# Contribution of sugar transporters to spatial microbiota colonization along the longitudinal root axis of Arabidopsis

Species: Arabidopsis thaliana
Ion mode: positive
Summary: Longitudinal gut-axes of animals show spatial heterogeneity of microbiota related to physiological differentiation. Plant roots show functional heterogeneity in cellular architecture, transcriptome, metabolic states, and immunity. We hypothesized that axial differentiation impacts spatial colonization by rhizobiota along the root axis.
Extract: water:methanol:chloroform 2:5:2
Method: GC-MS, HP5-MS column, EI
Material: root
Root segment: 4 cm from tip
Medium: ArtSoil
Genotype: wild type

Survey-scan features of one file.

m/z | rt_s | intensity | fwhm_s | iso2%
327.017 | 1311 | 7.3e3 | 3 | -
227.172 | 1311 | 6.1e3 | 2 | -
407.268 | 1311 | 4.5e3 | 1 | -
225.038 | 1312 | 2.7e3 | 30 | -
221.079 | 1313 | 5.9e3 | 4 | -
433.197 | 1313 | 1.0e4 | 2 | 26
230.109 | 1313 | 8.0e3 | 2 | -
305.134 | 1313 | 6.9e3 | 2 | -
189.071 | 1313 | 5.8e3 | 2 | -
133.040 | 1313 | 4.6e3 | 3 | -
265.103 | 1313 | 4.0e3 | 1 | -
306.137 | 1313 | 2.7e3 | 2 | -
343.143 | 1313 | 2.6e3 | 2 | -
539.237 | 1313 | 2.2e3 | 2 | 35
318.141 | 1313 | 4.7e3 | 2 | -
523.245 | 1313 | 3.4e3 | 2 | -
293.132 | 1313 | 2.6e3 | 2 | -
231.104 | 1313 | 2.4e3 | 2 | -
176.984 | 1314 | 2.6e3 | 2 | -
343.027 | 1314 | 3.0e3 | 3 | -
329.023 | 1314 | 2.4e3 | 3 | -
329.026 | 1314 | 2.5e3 | 6 | -
403.033 | 1314 | 2.4e3 | 7 | -
328.019 | 1315 | 2.7e3 | 4 | -
156.003 | 1316 | 2.8e3 | 7 | -
129.067 | 1316 | 2.3e3 | 5 | -
346.078 | 1318 | 2.6e3 | 17 | -
327.019 | 1319 | 7.6e3 | 7 | -
255.008 | 1319 | 2.6e3 | 4 | -
343.022 | 1320 | 3.0e3 | 2 | -
403.030 | 1321 | 2.5e3 | 3 | -
329.020 | 1322 | 2.3e3 | 5 | -
225.038 | 1322 | 3.4e3 | 9 | -
354.155 | 1322 | 2.9e3 | 2 | -
415.027 | 1322 | 7.7e3 | 3 | 29
328.022 | 1322 | 3.2e3 | 3 | -
327.960 | 1322 | 2.7e3 | 3 | -
503.094 | 1323 | 1.8e4 | 2 | -
295.095 | 1323 | 1.1e4 | 2 | 18
266.998 | 1323 | 1.0e4 | 5 | -
505.092 | 1323 | 6.4e3 | 2 | 14
369.111 | 1323 | 6.3e3 | 2 | -
207.154 | 1323 | 3.2e3 | 24 | -
370.115 | 1323 | 2.8e3 | 2 | -
401.977 | 1323 | 2.7e3 | 2 | -
339.031 | 1323 | 2.5e3 | 2 | -
504.094 | 1323 | 9.5e3 | 2 | -
400.978 | 1323 | 6.1e3 | 2 | -
324.980 | 1323 | 5.9e3 | 138 | -
281.191 | 1323 | 3.0e3 | 2 | -
398.998 | 1323 | 2.9e3 | 3 | -
577.111 | 1323 | 2.9e3 | 2 | 43
299.061 | 1323 | 2.5e3 | 24 | -
460.945 | 1323 | 2.3e3 | 2 | -
268.005 | 1323 | 2.6e3 | 2 | -
284.044 | 1323 | 2.3e3 | 3 | -
266.014 | 1323 | 2.2e3 | 24 | -
346.079 | 1323 | 2.6e3 | 3 | -
329.021 | 1324 | 2.5e3 | 2 | -
69.028 | 1324 | 2.4e3 | 2 | -
149.050 | 1324 | 1.3e4 | 7 | -
117.034 | 1324 | 8.3e3 | 2 | -
147.170 | 1324 | 4.3e3 | 8 | -
143.050 | 1324 | 3.8e3 | 2 | -
333.152 | 1324 | 2.5e3 | 2 | -
129.068 | 1324 | 1.4e4 | 2 | -
191.086 | 1324 | 1.4e4 | 2 | -
204.095 | 1324 | 1.2e4 | 3 | -
319.149 | 1324 | 1.1e4 | 2 | 17
129.034 | 1324 | 9.9e3 | 2 | -
331.148 | 1324 | 9.3e3 | 2 | -
133.012 | 1324 | 9.1e3 | 17 | -
103.055 | 1324 | 7.8e3 | 2 | -
189.067 | 1324 | 6.6e3 | 3 | -
157.064 | 1324 | 5.8e3 | 2 | -
229.103 | 1324 | 5.4e3 | 2 | -
245.107 | 1324 | 4.2e3 | 2 | -
332.151 | 1324 | 4.0e3 | 2 | -
320.150 | 1324 | 3.4e3 | 2 | -
203.086 | 1324 | 3.2e3 | 3 | -
89.039 | 1324 | 2.6e3 | 2 | -
230.107 | 1324 | 2.6e3 | 2 | -
269.034 | 1324 | 2.3e3 | 9 | -
133.043 | 1325 | 5.5e3 | 5 | -
205.098 | 1325 | 5.5e3 | 2 | -
305.134 | 1325 | 4.0e3 | 2 | -
231.089 | 1325 | 3.9e3 | 1 | -
155.080 | 1325 | 3.8e3 | 2 | -
450.199 | 1325 | 3.6e3 | 3 | -
257.094 | 1325 | 2.4e3 | 3 | -
327.018 | 1325 | 8.6e3 | 7 | -
118.995 | 1325 | 3.2e3 | 65 | -
162.967 | 1325 | 2.3e3 | 24 | -
403.032 | 1325 | 2.7e3 | 23 | -
192.989 | 1325 | 3.8e3 | 9 | -
328.021 | 1326 | 3.0e3 | 9 | -
331.055 | 1328 | 5.1e3 | 55 | -
346.078 | 1329 | 2.7e3 | 7 | -
192.988 | 1329 | 4.0e3 | 5 | -
356.061 | 1330 | 2.7e3 | 7 | -
406.072 | 1330 | 2.6e3 | 38 | -
326.959 | 1331 | 4.1e3 | 4 | -
343.024 | 1331 | 3.5e3 | 8 | -
127.021 | 1331 | 2.7e3 | 30 | -
327.019 | 1332 | 8.4e3 | 8 | -
129.068 | 1332 | 5.2e3 | 2 | -
467.453 | 1332 | 3.0e3 | 2 | -
218.107 | 1332 | 5.6e3 | 1 | -
131.032 | 1332 | 5.0e3 | 25 | -
328.019 | 1337 | 2.6e3 | 2 | -
343.023 | 1337 | 3.1e3 | 1 | -
192.989 | 1338 | 4.1e3 | 9 | -
176.982 | 1338 | 3.0e3 | 49 | -
269.035 | 1339 | 2.4e3 | 7 | -
255.011 | 1339 | 3.2e3 | 30 | -
328.024 | 1339 | 3.0e3 | 4 | -
179.083 | 1339 | 2.4e3 | 5 | -
217.086 | 1340 | 6.4e3 | 3 | -
544.415 | 1340 | 3.7e3 | 5 | 19
219.080 | 1340 | 3.2e3 | 6 | -
356.060 | 1340 | 2.4e3 | 4 | -
217.083 | 1341 | 6.6e3 | 3 | -
207.154 | 1341 | 2.8e3 | 8 | -
329.024 | 1342 | 3.0e3 | 19 | -
176.983 | 1343 | 2.8e3 | 2 | -
328.023 | 1343 | 3.1e3 | 7 | -
217.086 | 1344 | 6.2e3 | 6 | -
192.992 | 1345 | 3.6e3 | 1 | -
162.966 | 1345 | 2.2e3 | 21 | -
195.048 | 1345 | 2.2e3 | 8 | -
343.024 | 1347 | 3.8e3 | 13 | -
295.095 | 1347 | 2.4e3 | 2 | -
403.031 | 1348 | 2.8e3 | 4 | -
328.017 | 1349 | 2.9e3 | 3 | -
133.013 | 1350 | 6.9e3 | 27 | -
329.022 | 1350 | 2.6e3 | 4 | -
269.036 | 1350 | 2.6e3 | 3 | -
356.061 | 1350 | 2.7e3 | 14 | -
328.023 | 1350 | 3.0e3 | 3 | -
343.024 | 1351 | 3.5e3 | 9 | -
228.101 | 1351 | 3.1e3 | 2 | -
361.159 | 1351 | 4.0e3 | 2 | 22
191.084 | 1351 | 2.5e3 | 16 | -
129.063 | 1351 | 4.4e3 | 4 | -
133.056 | 1353 | 5.6e3 | 2 | -
119.082 | 1353 | 4.4e3 | 2 | -
328.018 | 1353 | 2.9e3 | 1 | -
192.989 | 1353 | 4.1e3 | 3 | -
192.993 | 1354 | 3.8e3 | 4 | -
328.024 | 1355 | 3.0e3 | 3 | -
195.047 | 1357 | 2.4e3 | 6 | -
269.033 | 1357 | 2.4e3 | 6 | -
131.033 | 1357 | 4.8e3 | 68 | -
328.019 | 1357 | 2.9e3 | 3 | -
361.158 | 1358 | 1.1e4 | 2 | -
271.109 | 1358 | 2.8e3 | 3 | -
155.057 | 1358 | 8.6e3 | 2 | -
130.063 | 1358 | 8.4e3 | 2 | -
129.064 | 1358 | 5.1e3 | 4 | -
191.084 | 1358 | 3.6e3 | 9 | -
217.089 | 1358 | 1.4e4 | 3 | -
156.063 | 1358 | 5.6e3 | 2 | -
192.989 | 1358 | 4.6e3 | 2 | -
169.064 | 1358 | 3.6e3 | 3 | -
218.099 | 1358 | 3.6e3 | 2 | -
243.115 | 1358 | 3.1e3 | 3 | -
191.998 | 1359 | 2.3e3 | 9 | -
327.018 | 1360 | 8.9e3 | 26 | -
329.024 | 1360 | 3.0e3 | 15 | -
346.077 | 1361 | 3.0e3 | 33 | -
195.051 | 1362 | 2.3e3 | 3 | -
192.992 | 1362 | 3.9e3 | 6 | -
217.085 | 1362 | 6.5e3 | 6 | -
406.075 | 1362 | 2.3e3 | 1 | -
156.002 | 1364 | 3.3e3 | 59 | -
129.066 | 1364 | 3.0e3 | 6 | -
327.009 | 1364 | 9.1e3 | 1 | -
415.026 | 1365 | 6.1e3 | 6 | -
197.072 | 1365 | 3.0e3 | 60 | -
295.094 | 1365 | 6.9e3 | 2 | 18
403.031 | 1365 | 3.5e3 | 15 | -
207.155 | 1365 | 3.4e3 | 13 | -
299.062 | 1365 | 2.8e3 | 65 | -
284.042 | 1365 | 2.3e3 | 3 | -
503.094 | 1365 | 1.1e4 | 3 | 45
343.022 | 1365 | 5.3e3 | 9 | -
369.111 | 1365 | 4.3e3 | 2 | -
400.980 | 1365 | 4.1e3 | 2 | -
225.037 | 1365 | 3.4e3 | 18 | 19
398.997 | 1365 | 2.2e3 | 4 | -
432.073 | 1365 | 2.6e3 | 2 | -
416.027 | 1365 | 2.4e3 | 5 | -
281.192 | 1365 | 2.4e3 | 2 | -
192.990 | 1366 | 4.2e3 | 13 | -
329.021 | 1366 | 2.9e3 | 3 | -
207.151 | 1367 | 3.2e3 | 2 | -
129.066 | 1367 | 3.6e3 | 4 | -
195.048 | 1367 | 2.3e3 | 3 | -
328.018 | 1368 | 3.0e3 | 2 | -
406.071 | 1368 | 2.6e3 | 8 | -
